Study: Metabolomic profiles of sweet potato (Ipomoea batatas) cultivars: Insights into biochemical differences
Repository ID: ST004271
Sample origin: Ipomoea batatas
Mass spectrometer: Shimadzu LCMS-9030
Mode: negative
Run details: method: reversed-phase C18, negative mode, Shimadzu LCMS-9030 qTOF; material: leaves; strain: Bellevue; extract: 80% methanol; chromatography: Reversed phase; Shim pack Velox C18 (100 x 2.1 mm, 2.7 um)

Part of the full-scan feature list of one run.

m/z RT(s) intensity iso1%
221.030 47 1.0e3 -
453.104 48 2.0e3 -
413.094 48 1.0e3 -
117.019 48 1.3e3 -
337.045 48 2.4e3 -
565.049 48 1.2e3 -
405.060 48 1.2e3 -
647.204 49 1.5e3 -
319.055 49 9.4e2 -
505.142 49 1.2e3 -
360.071 49 1.7e3 -
289.031 49 1.0e3 -
685.186 50 9.6e2 -
442.977 50 1.0e3 -
388.118 51 2.2e3 -
467.050 51 9.5e2 -
333.963 51 9.2e2 -
453.102 51 1.5e3 -
645.189 52 1.2e3 -
242.067 52 1.0e3 -
461.152 52 3.0e3 -
484.016 52 1.0e3 -
405.065 52 1.3e3 -
359.062 52 1.2e3 -
415.147 52 9.8e2 -
483.116 52 9.7e2 -
133.050 53 1.1e3 -
370.087 53 2.1e3 -
453.108 53 1.2e3 -
191.145 54 1.1e3 -
309.119 54 3.0e3 -
359.099 55 2.5e3 -
191.125 55 1.1e3 -
347.099 55 2.5e3 -
355.125 57 1.5e3 -
411.025 58 1.1e3 -
159.030 58 1.3e3 -
372.103 59 1.3e3 -
301.093 59 1.6e3 -
507.137 59 1.2e3 -
315.072 59 3.2e3 -
497.130 59 1.2e3 -
429.089 61 2.3e3 -
335.054 61 1.6e3 -
153.019 62 2.1e3 -
311.077 63 2.8e3 -
137.024 63 1.5e3 -
345.083 63 2.8e3 23
475.110 64 1.2e3 -
337.051 64 9.4e2 -
423.061 64 1.9e3 -
395.030 64 3.8e3 -
325.114 66 9.1e2 -
164.072 67 1.0e3 -
273.002 67 1.6e3 -
463.110 68 1.8e3 -
439.079 69 1.2e3 -
473.131 69 1.4e3 -
385.024 70 2.1e3 -
261.007 71 2.9e3 -
342.091 71 1.3e3 -
311.135 72 2.6e3 19
535.088 73 9.4e2 -
417.200 74 1.4e3 -
511.109 74 9.6e2 -
302.060 74 1.3e3 -
374.073 75 1.1e3 -
153.019 75 1.3e3 -
299.077 75 3.5e3 -
347.055 76 9.7e2 -
323.135 76 1.1e3 -
504.145 76 1.4e3 -
391.065 76 1.4e3 -
387.189 77 1.1e3 -
353.200 78 2.8e3 -
467.120 78 1.8e3 -
498.163 78 1.7e3 -
178.992 80 9.7e2 -
745.144 80 1.6e3 -
353.292 81 1.4e3 -
353.649 82 9.7e2 -
353.359 82 9.9e2 -
495.996 83 1.7e3 48
353.296 83 1.4e3 -
178.996 83 1.2e3 -
549.096 83 9.9e2 -
433.099 83 3.6e3 -
353.315 83 9.6e2 -
391.065 84 1.2e3 -
353.674 85 1.2e3 -
739.183 85 1.0e3 -
353.443 86 1.2e3 -
329.088 86 1.9e3 -
353.643 86 9.1e2 -
391.045 87 3.1e3 -
353.362 87 1.3e3 -
353.566 87 1.2e3 -
467.051 87 9.8e2 -
723.180 87 3.3e3 -
203.083 87 9.2e2 -
473.041 87 1.9e3 -
431.120 88 2.3e3 -
178.994 88 1.9e3 -
179.035 88 1.4e3 -
437.042 88 1.3e3 -
353.582 88 9.7e2 -
761.104 88 9.6e2 -
179.035 88 1.4e3 -
745.150 89 2.9e3 -
760.098 89 9.9e2 -
353.220 89 3.6e3 -
724.183 89 1.3e3 -
353.558 89 1.2e3 -
353.538 89 1.0e3 -
356.099 90 1.5e3 -
411.047 90 1.4e3 -
353.304 90 1.3e3 -
354.055 90 9.1e2 -
367.067 90 9.4e2 -
745.145 90 2.3e3 47
465.066 90 1.7e3 -
354.232 90 1.0e3 -
751.149 91 1.2e3 -
731.171 91 1.1e3 -
452.006 91 9.9e2 -
730.170 91 2.7e3 -
367.012 91 1.0e3 -
366.021 92 1.9e3 -
376.074 92 3.4e3 -
353.478 92 1.3e3 43
354.208 92 1.7e3 -
351.073 92 1.0e3 -
453.013 92 1.8e3 -
367.003 93 1.1e3 -
805.222 93 9.9e2 -
353.386 93 1.1e3 -
421.070 94 1.6e3 -
497.130 95 1.3e3 -
691.153 95 1.3e3 -
437.110 95 1.8e3 -
339.130 95 9.9e2 -
443.058 96 1.2e3 -
579.142 97 9.6e2 -
353.209 97 2.0e3 -
578.140 98 3.2e3 -
448.118 99 9.3e2 -
285.062 100 1.1e3 -
377.084 100 1.0e3 -
533.150 100 1.3e3 -
299.077 100 1.4e3 -
400.053 100 1.3e3 -
447.115 101 3.3e3 -
404.084 101 9.5e2 -
337.057 102 1.2e3 -
369.032 102 1.8e3 -
383.062 102 2.1e3 -
409.077 102 1.8e3 -
463.137 103 1.2e3 -
507.137 103 1.7e3 -
351.049 103 1.7e3 -
378.068 104 1.7e3 -
467.120 104 2.6e3 -
316.076 105 9.8e2 -
219.051 106 1.7e3 -
498.113 106 1.1e3 -
505.152 107 1.1e3 -
627.158 107 3.4e3 32
366.998 107 1.1e3 -
408.077 108 3.1e3 -
790.215 108 2.1e3 -
514.121 108 1.5e3 -
137.024 109 2.8e3 -
559.103 109 1.0e3 -
519.112 109 2.3e3 27
462.134 109 3.9e3 -
541.121 110 1.3e3 -
653.178 110 1.6e3 -
524.127 110 9.2e2 -
497.130 110 2.2e3 -
443.120 110 2.1e3 -
529.119 111 2.3e3 -
498.112 111 1.3e3 -
238.072 111 1.0e3 -
498.118 111 1.5e3 -
565.117 111 1.1e3 -
499.106 111 2.0e3 -
773.216 112 1.7e3 51
380.068 112 1.2e3 -
764.215 114 1.4e3 -
763.210 114 2.7e3 -
645.145 115 1.6e3 -
396.055 115 1.3e3 -
515.141 116 3.2e3 31
497.108 117 1.7e3 -
488.106 118 1.9e3 -
498.133 119 1.1e3 -
489.100 119 2.7e3 -
504.145 119 2.4e3 -
327.046 120 1.3e3 -
539.119 120 1.0e3 -
344.100 120 1.2e3 -
357.059 121 2.2e3 -
343.103 121 1.6e3 -
335.078 121 1.5e3 -
405.060 122 2.9e3 -
325.049 122 2.8e3 -
339.130 123 1.5e3 -
499.145 124 9.7e2 -
369.183 126 1.2e3 -
407.058 127 1.8e3 -
329.088 128 2.0e3 -
177.019 128 1.2e3 -
377.066 128 1.5e3 -
407.060 131 1.1e3 -
709.168 131 1.1e3 -
495.115 132 1.9e3 26
727.195 132 3.8e3 -
493.100 132 1.7e3 -
403.162 132 1.5e3 -
369.182 132 1.5e3 -
728.199 133 1.3e3 -
745.161 134 9.4e2 -
375.070 134 2.6e3 -
421.076 136 1.1e3 -
427.042 136 2.2e3 -
708.188 136 1.4e3 -
468.001 136 1.4e3 -
369.210 137 2.1e3 -
459.053 137 1.8e3 -
369.223 137 1.0e3 -
451.061 137 9.2e2 -
120.996 138 3.2e3 -
369.196 138 1.5e3 -
208.054 138 1.5e3 -
723.180 138 2.3e3 -
656.139 138 1.1e3 -
438.074 139 1.7e3 -
307.026 139 1.7e3 -
415.089 139 1.1e3 -
655.136 139 2.7e3 -
467.056 139 1.8e3 -
489.037 139 1.1e3 -
677.116 139 1.3e3 -
711.180 140 9.5e2 -
137.024 140 9.4e2 -
371.089 140 2.8e3 -
761.156 140 2.0e3 -
207.006 141 9.9e2 -
391.065 141 2.9e3 -
179.035 142 9.7e2 -
327.072 143 1.0e3 -
299.077 143 2.6e3 -
367.066 144 1.6e3 -
439.074 145 9.4e2 -
399.040 145 1.4e3 -
153.019 146 1.3e3 -
365.065 146 1.3e3 -
527.141 147 1.1e3 -
313.093 147 1.6e3 -
705.169 148 1.5e3 -
329.088 148 1.2e3 -
501.081 149 1.1e3 -
445.136 149 1.1e3 -
175.061 150 3.6e3 -
405.141 150 1.0e3 -
343.098 151 9.6e2 -
303.051 151 1.0e3 -
399.094 153 2.1e3 -
126.905 158 1.3e3 -
481.136 159 9.4e2 -
418.108 161 1.4e3 -
863.185 162 1.5e3 -
799.195 162 1.1e3 -
369.029 163 1.5e3 -
344.107 165 2.3e3 -
379.081 165 9.5e2 -
451.125 166 1.7e3 -
411.091 166 2.3e3 -
641.153 170 1.2e3 -
357.120 170 1.3e3 -
540.122 170 2.3e3 -
541.116 170 2.8e3 -
353.146 170 1.4e3 -
566.138 171 1.6e3 -
384.102 171 1.5e3 -
571.129 171 2.0e3 -
465.141 171 9.6e2 -
409.076 172 2.8e3 -
542.121 172 1.1e3 -
803.226 172 9.4e2 -
505.147 172 2.6e3 -
485.131 173 3.7e3 33
525.124 173 2.0e3 -
135.045 174 3.9e3 -
515.142 174 3.1e3 38
353.199 174 1.6e3 -
697.196 174 1.6e3 -
601.113 174 1.1e3 -
437.044 174 1.0e3 -
879.220 175 1.2e3 46
411.047 175 2.0e3 26
443.057 175 1.5e3 -
717.166 175 2.0e3 32
353.854 175 1.3e3 -
586.042 176 1.2e3 -
353.220 176 3.6e3 -
708.952 176 1.1e3 -
389.065 176 1.1e3 -
709.343 176 1.6e3 -
353.653 176 1.4e3 -
452.006 176 1.2e3 -
707.947 176 1.1e3 -
696.188 177 2.2e3 -
376.074 177 1.2e3 -
353.676 177 1.2e3 -
465.069 177 1.1e3 -
473.041 177 1.3e3 -
708.006 177 1.2e3 -
707.889 177 2.0e3 -
707.525 177 1.3e3 -
729.323 178 2.2e3 -
708.318 178 1.8e3 -
708.452 178 1.5e3 -
709.584 178 1.1e3 -
443.084 178 2.8e3 -
708.048 178 2.1e3 -
709.305 178 1.5e3 -
707.517 178 3.0e3 -
707.790 178 1.6e3 -
353.958 178 1.6e3 -
707.617 178 1.6e3 -
708.479 178 1.5e3 -
353.657 179 1.7e3 58
353.725 179 1.7e3 -
353.362 179 1.7e3 -
353.595 179 1.0e3 -
707.467 179 1.8e3 -
353.792 179 1.4e3 -
708.580 179 1.1e3 -
353.622 179 9.3e2 -
707.982 179 2.1e3 -
730.324 179 1.2e3 -
353.014 179 3.1e3 -
707.843 179 2.0e3 -
353.401 179 9.2e2 -
709.027 179 1.5e3 -
708.934 180 2.3e3 -
708.509 180 2.0e3 -
353.699 180 1.9e3 -
708.630 180 1.6e3 -
708.669 180 1.4e3 -
745.139 180 3.7e3 -
708.060 180 1.2e3 -
353.657 180 1.7e3 -
729.343 180 1.2e3 -
707.922 180 2.7e3 -
353.834 181 1.8e3 -
708.135 181 1.7e3 -
353.458 181 1.5e3 -
353.814 181 1.2e3 -
710.733 181 9.2e2 -
709.128 181 2.1e3 -
709.559 181 1.0e3 75
707.106 181 9.5e2 -
708.110 181 1.6e3 -
465.075 181 1.0e3 -
709.539 182 1.7e3 -
353.855 182 1.1e3 -
191.138 182 2.1e3 -
707.712 182 1.3e3 -
352.074 182 1.0e3 -
707.088 182 1.0e3 -
707.685 182 9.3e2 -
709.022 183 1.7e3 -
353.443 183 9.4e2 -
723.125 183 1.0e3 -
353.697 183 1.5e3 -
708.443 183 1.2e3 -
367.068 184 2.2e3 -
353.622 184 1.8e3 -
746.143 184 1.3e3 -
353.278 184 1.0e3 -
707.582 184 1.6e3 -
709.280 185 1.3e3 -
707.687 185 1.0e3 -
707.081 185 9.2e2 -
353.725 186 2.1e3 -
710.133 186 2.0e3 -
707.430 186 1.4e3 -
353.760 186 1.4e3 -
193.061 186 1.2e3 -
708.552 186 1.9e3 -
353.696 186 1.7e3 -
353.664 186 1.3e3 -
708.993 186 3.6e3 -
761.101 186 3.5e3 -
707.824 186 1.2e3 -
860.246 186 1.0e3 -
709.027 187 3.4e3 -
353.579 187 1.4e3 -
